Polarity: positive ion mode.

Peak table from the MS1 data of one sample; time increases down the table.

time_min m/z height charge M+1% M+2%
17.57 676.601 7.5e1 - - -
17.57 706.638 7.2e1 - - -
17.57 540.508 6.8e1 - - -
17.57 623.563 6.3e1 - - -
17.57 686.605 5.2e1 - - -
17.57 643.536 4.5e1 - - -
17.57 782.648 2.4e1 - - -
17.57 543.409 2.0e1 - - -
17.57 443.300 1.9e1 - - -
17.58 590.509 7.2e1 - - -
17.58 633.552 7.1e1 - - -
17.58 565.505 5.0e1 - - -
17.58 732.641 4.2e1 - - -
17.58 541.520 2.2e1 - - -
17.59 441.265 4.7e1 - - -
17.59 102.134 4.5e1 - - -
17.59 518.420 2.7e1 - - -
17.59 761.653 2.4e1 - - -
17.59 531.411 2.0e1 - - -
17.60 657.546 4.7e1 - - -
17.60 548.473 4.7e1 - - -
17.61 704.621 5.8e1 - - -
17.61 105.961 5.5e1 - - -
17.61 546.451 3.5e1 - - -
17.61 595.448 2.6e1 - - -
17.61 427.286 2.2e1 - - -
17.61 528.503 2.2e1 - - -
17.61 494.434 2.0e1 - - -
17.61 129.991 5.6e1 - - -
17.61 665.617 4.8e1 - - -
17.61 718.623 4.8e1 - - -
17.61 613.481 3.8e1 - - -
17.61 570.548 3.3e1 - - -
17.61 197.969 1.8e1 - - -
17.62 587.483 3.7e1 - - -
17.62 772.608 2.4e1 - - -
17.62 722.368 2.2e1 - - -
17.63 617.521 4.7e1 - - -
17.63 681.638 3.2e1 - - -
17.63 512.481 2.9e1 - - -
17.63 637.808 1.7e1 - - -
17.64 822.454 4.8e1 - - -
17.64 766.658 4.2e1 - - -
17.64 711.592 3.7e1 - - -
17.64 909.699 3.4e1 - - -
17.65 609.569 5.1e1 - - -
17.65 673.839 4.7e1 - - -
17.65 551.490 3.6e1 - - -
17.65 546.462 3.2e1 - - -
17.65 572.473 2.8e1 - - -
17.65 749.632 2.0e1 - - -
17.66 938.671 4.9e1 - - -
17.66 575.480 4.2e1 - - -
17.66 441.272 3.7e1 - - -
17.66 697.592 3.6e1 - - -
17.66 512.488 2.6e1 - - -
17.66 294.928 2.2e1 - - -
17.66 802.715 7.3e1 - - -
17.66 821.476 6.7e1 - - -
17.66 728.643 4.8e1 - - -
17.67 704.606 6.2e1 - - -
17.67 605.855 6.1e1 - - -
17.67 652.612 6.1e1 - - -
17.67 938.688 5.7e1 - - -
17.67 1013.732 4.1e1 - - -
17.67 799.620 3.6e1 - - -
17.67 1217.650 3.4e1 - - -
17.67 520.438 3.4e1 - - -
17.67 709.587 3.4e1 - - -
17.68 633.561 5.7e1 - - -
17.68 615.509 4.8e1 - - -
17.68 714.605 3.8e1 - - -
17.68 839.758 3.1e1 - - -
17.68 851.638 3.1e1 - - -
17.68 1217.692 2.7e1 - - -
17.68 1482.517 2.3e1 - - -
17.68 1113.648 2.1e1 - - -
17.68 907.748 2.0e1 - - -
17.68 1090.661 1.4e1 - - -
17.69 401.917 5.9e1 - - -
17.69 877.768 5.6e1 - - -
17.69 1006.670 5.1e1 - - -
17.69 667.526 4.7e1 - - -
17.69 1074.641 4.3e1 - - -
17.69 699.590 3.6e1 - - -
17.69 1210.610 3.2e1 - - -
17.69 903.672 2.8e1 - - -
17.69 782.662 2.2e1 - - -
17.69 498.466 2.1e1 - - -
17.70 678.602 7.6e1 - - -
17.70 741.817 6.5e1 - - -
17.70 809.792 6.0e1 - - -
17.70 621.568 5.7e1 - - -
17.70 595.541 5.4e1 - - -
17.70 619.540 5.3e1 - - -
17.70 870.701 4.9e1 - - -
17.70 1221.633 3.4e1 - - -
17.70 749.650 2.8e1 - - -
17.70 462.818 1.5e1 - - -
17.71 672.587 5.7e1 - - -
